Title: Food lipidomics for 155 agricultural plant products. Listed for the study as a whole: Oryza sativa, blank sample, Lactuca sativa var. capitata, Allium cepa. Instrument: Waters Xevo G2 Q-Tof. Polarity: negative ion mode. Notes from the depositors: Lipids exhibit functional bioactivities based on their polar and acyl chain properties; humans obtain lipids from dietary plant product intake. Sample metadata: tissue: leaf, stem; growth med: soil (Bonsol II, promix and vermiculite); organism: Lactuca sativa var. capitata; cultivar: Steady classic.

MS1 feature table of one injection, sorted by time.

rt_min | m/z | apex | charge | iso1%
6.14 | 884.671 | 3.3e2 | - | -
6.14 | 912.682 | 2.4e2 | - | -
6.14 | 951.518 | 2.2e2 | - | -
6.15 | 669.456 | 4.0e2 | - | -
6.15 | 877.646 | 3.3e2 | - | -
6.15 | 1005.743 | 3.0e2 | - | -
6.15 | 322.719 | 2.2e2 | - | -
6.15 | 589.516 | 6.9e2 | 1 | 39
6.15 | 505.466 | 3.5e2 | - | -
6.15 | 826.551 | 2.4e2 | - | -
6.16 | 873.683 | 4.3e2 | - | -
6.16 | 123.063 | 2.0e2 | - | -
6.18 | 862.665 | 7.1e2 | - | -
6.18 | 851.636 | 6.2e2 | - | -
6.18 | 796.676 | 2.1e2 | - | -
6.18 | 822.650 | 2.1e2 | - | -
6.19 | 851.648 | 6.3e2 | - | -
6.19 | 792.684 | 5.1e2 | - | -
6.19 | 889.680 | 3.0e2 | - | -
6.19 | 808.630 | 2.2e2 | - | -
6.19 | 761.592 | 6.1e2 | 1 | 73
6.19 | 794.682 | 2.7e2 | - | -
6.20 | 1128.738 | 4.7e2 | - | -
6.20 | 1097.742 | 4.6e2 | - | -
6.20 | 741.653 | 2.7e2 | - | -
6.20 | 795.653 | 2.3e2 | - | -
6.20 | 1089.716 | 2.0e2 | - | -
6.20 | 142.882 | 1.9e2 | - | -
6.21 | 747.633 | 4.4e2 | - | -
6.21 | 852.630 | 3.4e2 | - | -
6.21 | 883.651 | 3.4e2 | - | -
6.21 | 1032.755 | 2.7e2 | - | -
6.22 | 897.673 | 3.4e2 | - | -
6.22 | 808.634 | 2.4e2 | - | -
6.22 | 953.533 | 1.7e2 | - | -
6.22 | 673.489 | 1.5e2 | - | -
6.23 | 991.747 | 4.8e2 | - | -
6.23 | 895.652 | 3.0e2 | - | -
6.23 | 944.733 | 3.8e2 | - | -
6.23 | 903.632 | 2.2e2 | - | -
6.23 | 937.532 | 5.6e2 | - | -
6.23 | 901.672 | 3.0e2 | - | -
6.23 | 934.721 | 2.8e2 | - | -
6.23 | 1093.735 | 2.2e2 | - | -
6.23 | 1224.847 | 2.2e2 | - | -
6.23 | 698.486 | 2.0e2 | - | -
6.24 | 911.699 | 4.8e2 | - | -
6.24 | 1092.757 | 3.8e2 | 1 | 65
6.24 | 320.720 | 1.8e2 | - | -
6.24 | 1097.761 | 1.7e2 | - | -
6.24 | 852.651 | 3.4e2 | - | -
6.24 | 904.667 | 3.0e2 | - | -
6.24 | 862.677 | 2.5e2 | - | -
6.24 | 939.651 | 2.0e2 | - | -
6.24 | 1056.783 | 1.6e2 | - | -
6.25 | 669.452 | 5.0e2 | - | -
6.25 | 1102.767 | 4.6e2 | - | -
6.25 | 506.457 | 2.5e2 | - | -
6.25 | 199.806 | 2.9e2 | - | -
6.25 | 909.680 | 2.8e2 | - | -
6.25 | 944.748 | 2.3e2 | - | -
6.25 | 960.727 | 1.8e2 | - | -
6.25 | 937.722 | 1.5e2 | - | -
6.25 | 898.686 | 2.7e2 | - | -
6.26 | 1101.770 | 6.9e2 | - | -
6.26 | 826.652 | 4.0e2 | - | -
6.26 | 1091.730 | 2.7e2 | - | -
6.26 | 1007.619 | 1.7e2 | - | -
6.26 | 899.684 | 3.0e2 | - | -
6.26 | 842.591 | 2.5e2 | - | -
6.27 | 672.475 | 5.3e2 | - | -
6.27 | 696.471 | 3.5e2 | - | -
6.27 | 902.687 | 4.6e2 | - | -
6.27 | 670.458 | 2.2e2 | - | -
6.28 | 180.836 | 3.6e2 | - | -
6.28 | 913.680 | 3.4e2 | - | -
6.28 | 888.706 | 2.9e2 | - | -
6.28 | 931.680 | 2.5e2 | - | -
6.28 | 514.500 | 1.9e2 | - | -
6.28 | 872.671 | 5.6e2 | - | -
6.28 | 1031.755 | 5.4e2 | - | -
6.28 | 694.457 | 5.2e2 | - | -
6.28 | 853.627 | 1.7e2 | - | -
6.29 | 144.883 | 5.3e2 | - | -
6.29 | 872.564 | 1.8e2 | - | -
6.29 | 877.658 | 4.8e2 | - | -
6.29 | 180.844 | 3.7e2 | - | -
6.29 | 320.720 | 3.1e2 | - | -
6.29 | 916.697 | 2.4e2 | - | -
6.29 | 903.677 | 2.0e2 | - | -
6.29 | 123.056 | 1.8e2 | - | -
6.30 | 841.647 | 5.5e2 | - | -
6.30 | 505.463 | 3.4e2 | - | -
6.30 | 769.431 | 2.4e2 | - | -
6.30 | 843.600 | 1.6e2 | - | -
6.30 | 199.804 | 2.9e2 | - | -
6.30 | 670.448 | 2.7e2 | - | -
6.30 | 860.690 | 1.6e2 | - | -
6.31 | 904.692 | 2.3e2 | - | -
6.31 | 322.718 | 1.8e2 | - | -
6.31 | 759.446 | 1.8e2 | - | -
6.31 | 791.409 | 1.7e2 | - | -
6.31 | 726.554 | 3.3e2 | - | -
6.31 | 121.042 | 2.7e2 | - | -
6.32 | 1058.757 | 6.5e2 | - | -
6.32 | 195.814 | 3.4e2 | - | -
6.32 | 951.515 | 3.3e2 | - | -
6.32 | 477.468 | 2.2e2 | - | -
6.32 | 802.562 | 2.1e2 | - | -
6.32 | 696.468 | 6.9e2 | - | -
6.32 | 902.668 | 4.2e2 | - | -
6.32 | 123.060 | 2.5e2 | - | -
6.33 | 672.466 | 6.8e2 | - | -
6.33 | 673.471 | 4.8e2 | - | -
6.33 | 791.420 | 1.5e2 | - | -
6.33 | 773.674 | 3.9e2 | - | -
6.33 | 1049.727 | 3.3e2 | - | -
6.33 | 485.278 | 2.3e2 | - | -
6.34 | 691.435 | 4.4e2 | - | -
6.34 | 726.661 | 3.9e2 | - | -
6.34 | 144.884 | 3.5e2 | - | -
6.34 | 913.705 | 3.0e2 | - | -
6.34 | 523.502 | 2.5e2 | - | -
6.34 | 1059.774 | 2.6e2 | - | -
6.34 | 876.643 | 1.8e2 | - | -
6.34 | 769.436 | 1.7e2 | - | -
6.35 | 939.539 | 3.0e2 | - | -
6.35 | 842.588 | 3.0e2 | - | -
6.35 | 905.652 | 1.7e2 | - | -
6.35 | 916.689 | 3.1e2 | - | -
6.35 | 1199.847 | 3.1e2 | - | -
6.35 | 758.460 | 1.6e2 | - | -
6.35 | 911.704 | 5.9e2 | - | -
6.35 | 696.458 | 5.3e2 | - | -
6.35 | 197.809 | 3.9e2 | - | -
6.36 | 773.659 | 6.9e2 | 1 | 41
6.36 | 828.651 | 3.4e2 | - | -
6.36 | 902.677 | 3.1e2 | - | -
6.36 | 843.608 | 1.5e2 | - | -
6.36 | 694.450 | 4.1e2 | - | -
6.36 | 710.656 | 4.0e2 | 1 | 62
6.36 | 912.692 | 3.8e2 | - | -
6.36 | 897.670 | 2.8e2 | - | -
6.36 | 673.482 | 2.2e2 | - | -
6.36 | 575.504 | 2.1e2 | - | -
6.37 | 697.476 | 3.8e2 | - | -
6.37 | 144.881 | 2.9e2 | - | -
6.37 | 726.667 | 5.2e2 | - | -
6.37 | 808.635 | 3.0e2 | 1 | 48
6.37 | 870.612 | 2.6e2 | - | -
6.37 | 793.434 | 2.5e2 | - | -
6.37 | 875.635 | 1.7e2 | - | -
6.38 | 870.639 | 2.7e2 | 1 | 70
6.38 | 452.457 | 2.5e2 | - | -
6.38 | 1200.842 | 2.5e2 | - | -
6.38 | 1083.777 | 2.7e2 | - | -
6.38 | 1085.773 | 2.1e2 | - | -
6.39 | 485.281 | 3.2e2 | - | -
6.39 | 142.882 | 2.5e2 | - | -
6.39 | 320.720 | 2.0e2 | - | -
6.39 | 1042.762 | 1.8e2 | - | -
6.41 | 887.706 | 2.9e2 | - | -
6.41 | 195.814 | 2.3e2 | - | -
6.42 | 672.471 | 6.2e2 | - | -
6.42 | 729.639 | 6.1e2 | 1 | 50
6.42 | 1069.752 | 5.2e2 | - | -
6.42 | 1105.734 | 3.7e2 | - | -
6.42 | 197.813 | 3.4e2 | - | -
6.42 | 1043.768 | 3.4e2 | - | -
6.42 | 1090.731 | 2.4e2 | - | -
6.43 | 790.622 | 4.4e2 | 1 | 58
6.43 | 1442.934 | 3.0e2 | - | -
6.43 | 1558.063 | 2.3e2 | - | -
6.43 | 144.889 | 1.7e2 | - | -
6.45 | 1073.739 | 4.6e2 | - | -
6.46 | 756.651 | 3.6e2 | - | -
6.46 | 322.717 | 4.6e2 | - | -
6.46 | 762.628 | 2.1e2 | - | -
6.47 | 873.686 | 3.8e2 | - | -
6.47 | 1129.751 | 3.8e2 | - | -
6.47 | 552.546 | 2.4e2 | - | -
6.47 | 939.534 | 2.2e2 | - | -
6.47 | 1067.758 | 1.7e2 | - | -
6.47 | 802.563 | 1.6e2 | - | -
6.47 | 1094.781 | 4.5e2 | - | -
6.47 | 1069.769 | 3.6e2 | - | -
6.47 | 863.662 | 1.8e2 | - | -
6.47 | 1129.727 | 3.6e2 | - | -
6.47 | 106.041 | 3.5e2 | - | -
6.47 | 900.726 | 1.9e2 | - | -
6.47 | 157.934 | 1.9e2 | - | -
6.48 | 1070.752 | 2.6e2 | - | -
6.48 | 199.806 | 2.0e2 | - | -
6.48 | 763.590 | 1.9e2 | - | -
6.48 | 123.056 | 3.0e2 | - | -
6.48 | 195.811 | 2.8e2 | - | -
6.48 | 916.703 | 1.7e2 | - | -
6.49 | 1104.718 | 3.5e2 | - | -
6.49 | 669.453 | 5.5e2 | - | -
6.49 | 1034.778 | 2.2e2 | - | -
6.49 | 1095.777 | 2.2e2 | - | -
6.49 | 1089.730 | 1.9e2 | - | -
6.49 | 696.472 | 5.7e2 | - | -
6.49 | 697.484 | 3.4e2 | - | -
6.49 | 1131.748 | 2.5e2 | - | -
6.49 | 320.714 | 1.8e2 | - | -
6.50 | 874.700 | 3.3e2 | - | -
6.50 | 938.541 | 5.2e2 | - | -
6.50 | 845.712 | 4.6e2 | - | -
6.50 | 142.882 | 1.9e2 | - | -
6.51 | 764.609 | 6.4e2 | 1 | 59
6.51 | 124.053 | 1.7e2 | - | -
6.51 | 616.531 | 4.6e2 | - | -
6.51 | 899.700 | 3.9e2 | - | -
6.51 | 142.884 | 3.3e2 | - | -
6.51 | 793.434 | 3.1e2 | - | -
6.52 | 672.465 | 6.0e2 | - | -
6.52 | 1057.815 | 2.3e2 | - | -
6.52 | 1099.758 | 1.5e2 | - | -
6.52 | 845.700 | 5.4e2 | - | -
6.52 | 870.627 | 3.8e2 | - | -
6.52 | 871.614 | 2.6e2 | - | -
6.52 | 846.711 | 5.9e2 | - | -
6.52 | 885.686 | 4.8e2 | - | -
6.52 | 320.721 | 2.4e2 | - | -
6.52 | 889.677 | 2.2e2 | - | -
6.52 | 118.043 | 1.9e2 | - | -
6.53 | 1057.805 | 3.0e2 | - | -
6.53 | 201.960 | 2.8e2 | - | -
6.53 | 791.427 | 2.3e2 | - | -
6.53 | 847.703 | 2.3e2 | - | -
6.53 | 485.278 | 1.6e2 | - | -
6.53 | 769.433 | 3.0e2 | - | -
6.53 | 1103.732 | 2.3e2 | - | -
6.53 | 692.440 | 2.1e2 | - | -
6.54 | 885.670 | 2.9e2 | - | -
6.54 | 195.811 | 2.6e2 | - | -
6.54 | 939.524 | 2.0e2 | - | -
6.54 | 762.581 | 1.6e2 | - | -
6.54 | 219.845 | 2.0e2 | - | -
6.54 | 900.695 | 2.4e2 | - | -
6.54 | 883.678 | 2.0e2 | - | -
6.54 | 654.579 | 1.6e2 | - | -
6.54 | 699.500 | 1.6e2 | - | -
6.55 | 1058.794 | 5.0e2 | - | -
6.55 | 890.683 | 2.1e2 | - | -
6.55 | 802.550 | 2.0e2 | - | -
6.55 | 199.805 | 2.2e2 | - | -
6.55 | 1068.746 | 1.9e2 | - | -
6.55 | 951.530 | 1.5e2 | - | -
6.56 | 669.455 | 7.1e2 | 1 | 34
6.56 | 937.541 | 5.4e2 | - | -
6.56 | 673.480 | 3.8e2 | - | -
6.56 | 939.541 | 3.0e2 | - | -
6.56 | 1059.761 | 4.8e2 | - | -
6.56 | 144.881 | 3.6e2 | - | -
6.56 | 1444.946 | 3.0e2 | - | -
6.57 | 322.718 | 4.5e2 | - | -
6.57 | 691.430 | 4.3e2 | - | -
6.57 | 320.715 | 3.0e2 | - | -
6.57 | 691.440 | 4.7e2 | - | -
6.57 | 741.691 | 3.1e2 | - | -
6.57 | 142.882 | 2.2e2 | - | -
6.57 | 899.686 | 7.0e2 | - | -
6.57 | 197.810 | 4.0e2 | - | -
6.57 | 756.430 | 1.9e2 | - | -
6.58 | 697.481 | 4.1e2 | - | -
6.58 | 1441.916 | 2.6e2 | - | -
6.59 | 842.591 | 2.5e2 | - | -
6.59 | 134.035 | 2.4e2 | - | -
6.59 | 142.877 | 2.4e2 | - | -
6.59 | 765.598 | 2.3e2 | - | -
6.59 | 148.056 | 1.6e2 | - | -
6.59 | 741.677 | 4.7e2 | - | -
6.59 | 758.660 | 4.2e2 | - | -
6.59 | 1005.774 | 3.6e2 | - | -
6.59 | 485.284 | 1.7e2 | - | -
6.59 | 694.452 | 6.1e2 | - | -
6.59 | 951.510 | 3.2e2 | 1 | 77
6.59 | 1060.785 | 2.5e2 | - | -
6.59 | 139.008 | 1.8e2 | - | -
6.60 | 730.655 | 4.5e2 | - | -
6.60 | 731.654 | 4.0e2 | 1 | 65
6.60 | 1032.789 | 1.9e2 | - | -
6.60 | 765.618 | 4.3e2 | - | -
6.60 | 465.470 | 3.6e2 | - | -
6.61 | 757.668 | 6.0e2 | - | -
6.61 | 802.562 | 3.8e2 | - | -
6.61 | 673.467 | 3.5e2 | - | -
6.61 | 546.499 | 1.7e2 | - | -
6.61 | 534.498 | 5.0e2 | - | -
6.61 | 877.689 | 4.0e2 | - | -
6.61 | 915.689 | 2.9e2 | - | -
6.61 | 793.462 | 2.4e2 | - | -
6.62 | 755.412 | 2.3e2 | - | -
6.62 | 618.554 | 2.2e2 | - | -
6.62 | 906.677 | 1.9e2 | - | -
6.62 | 734.460 | 1.7e2 | - | -
6.62 | 1019.766 | 3.7e2 | - | -
6.62 | 729.421 | 1.7e2 | - | -
6.62 | 801.635 | 2.4e2 | - | -
6.63 | 802.551 | 4.0e2 | - | -
6.63 | 1006.763 | 2.0e2 | - | -
6.63 | 877.677 | 5.4e2 | - | -
6.63 | 1442.914 | 3.6e2 | - | -
6.63 | 123.060 | 2.0e2 | - | -
6.64 | 627.563 | 2.3e2 | - | -
6.64 | 123.054 | 1.6e2 | - | -
6.64 | 320.720 | 4.5e2 | - | -
6.64 | 782.696 | 4.3e2 | - | -
6.64 | 1059.797 | 2.8e2 | - | -
6.64 | 144.884 | 2.8e2 | - | -
6.64 | 1445.935 | 2.5e2 | - | -
6.64 | 937.544 | 4.9e2 | - | -
6.64 | 773.670 | 3.0e2 | - | -
6.65 | 696.475 | 4.9e2 | - | -
6.65 | 772.651 | 4.0e2 | - | -
6.65 | 195.809 | 3.1e2 | - | -
6.65 | 799.685 | 5.0e2 | - | -
6.65 | 782.682 | 4.7e2 | - | -
6.65 | 142.883 | 1.9e2 | - | -
6.65 | 124.054 | 1.5e2 | - | -
6.66 | 691.435 | 4.0e2 | - | -
6.66 | 774.655 | 3.6e2 | - | -
6.66 | 951.517 | 2.9e2 | - | -
6.66 | 739.453 | 2.0e2 | - | -
6.66 | 904.698 | 4.3e2 | - | -
6.66 | 870.625 | 4.1e2 | - | -
6.66 | 1086.787 | 2.9e2 | - | -
6.67 | 617.556 | 2.1e2 | - | -
6.67 | 871.639 | 2.0e2 | - | -
6.67 | 878.652 | 2.0e2 | 1 | 65
6.67 | 134.041 | 1.8e2 | - | -
6.67 | 842.581 | 2.1e2 | - | -
6.67 | 952.519 | 1.8e2 | - | -
6.68 | 672.470 | 7.0e2 | - | -
6.68 | 696.465 | 5.7e2 | - | -
6.68 | 146.881 | 2.0e2 | - | -
6.68 | 1105.736 | 1.9e2 | - | -
6.68 | 937.529 | 5.6e2 | - | -
6.68 | 543.540 | 5.2e2 | - | -
6.68 | 1085.794 | 3.2e2 | - | -
6.68 | 793.436 | 2.6e2 | - | -
6.69 | 904.644 | 2.8e2 | - | -
6.69 | 451.452 | 3.0e2 | - | -
6.69 | 913.722 | 7.1e2 | - | -
6.69 | 673.472 | 3.5e2 | - | -
6.70 | 1441.921 | 2.6e2 | - | -
6.70 | 939.525 | 1.8e2 | - | -
6.70 | 830.652 | 1.7e2 | - | -
6.70 | 792.426 | 1.5e2 | - | -
6.70 | 144.880 | 5.2e2 | - | -
6.70 | 952.507 | 1.7e2 | - | -
6.70 | 903.688 | 1.7e2 | - | -
6.70 | 940.545 | 1.5e2 | - | -
6.71 | 938.550 | 3.5e2 | - | -
6.71 | 769.421 | 2.0e2 | - | -
6.72 | 697.482 | 4.4e2 | - | -
6.72 | 782.681 | 2.8e2 | - | -
6.72 | 534.497 | 6.3e2 | - | -
6.72 | 1005.756 | 2.7e2 | - | -
6.72 | 195.811 | 4.3e2 | - | -
6.72 | 106.041 | 4.3e2 | - | -
6.73 | 692.441 | 1.8e2 | - | -
6.73 | 1445.960 | 3.2e2 | - | -
6.73 | 756.440 | 2.2e2 | - | -
6.73 | 939.544 | 2.1e2 | - | -
6.74 | 485.284 | 3.3e2 | - | -
6.74 | 849.604 | 2.2e2 | - | -
6.74 | 734.456 | 1.8e2 | - | -
6.74 | 953.504 | 1.7e2 | - | -
6.74 | 793.409 | 3.3e2 | - | -
6.74 | 1007.769 | 2.8e2 | - | -
6.74 | 322.717 | 2.4e2 | - | -
6.74 | 142.880 | 2.4e2 | - | -
6.74 | 871.638 | 1.7e2 | - | -
6.74 | 696.464 | 5.5e2 | - | -
6.74 | 829.652 | 2.2e2 | - | -
6.74 | 124.049 | 2.2e2 | - | -
6.74 | 904.673 | 1.6e2 | - | -
6.74 | 780.455 | 1.5e2 | - | -
6.75 | 915.705 | 2.3e2 | - | -
6.75 | 107.024 | 1.6e2 | - | -
6.76 | 199.803 | 1.8e2 | - | -
6.77 | 322.711 | 3.1e2 | - | -
6.77 | 952.522 | 2.6e2 | - | -
6.77 | 144.878 | 2.3e2 | - | -
6.78 | 842.604 | 1.9e2 | - | -
6.78 | 1131.776 | 2.0e2 | - | -
6.78 | 939.530 | 3.6e2 | - | -
6.79 | 1445.941 | 5.1e2 | - | -
6.79 | 1446.970 | 2.7e2 | - | -
6.79 | 802.568 | 2.0e2 | - | -
6.79 | 843.611 | 1.7e2 | - | -
6.80 | 563.537 | 5.3e2 | - | -
6.80 | 756.450 | 2.4e2 | - | -
6.81 | 505.494 | 3.2e2 | - | -
6.81 | 1132.790 | 2.0e2 | - | -
6.81 | 698.499 | 2.2e2 | - | -
6.82 | 1060.812 | 2.2e2 | 1 | 88
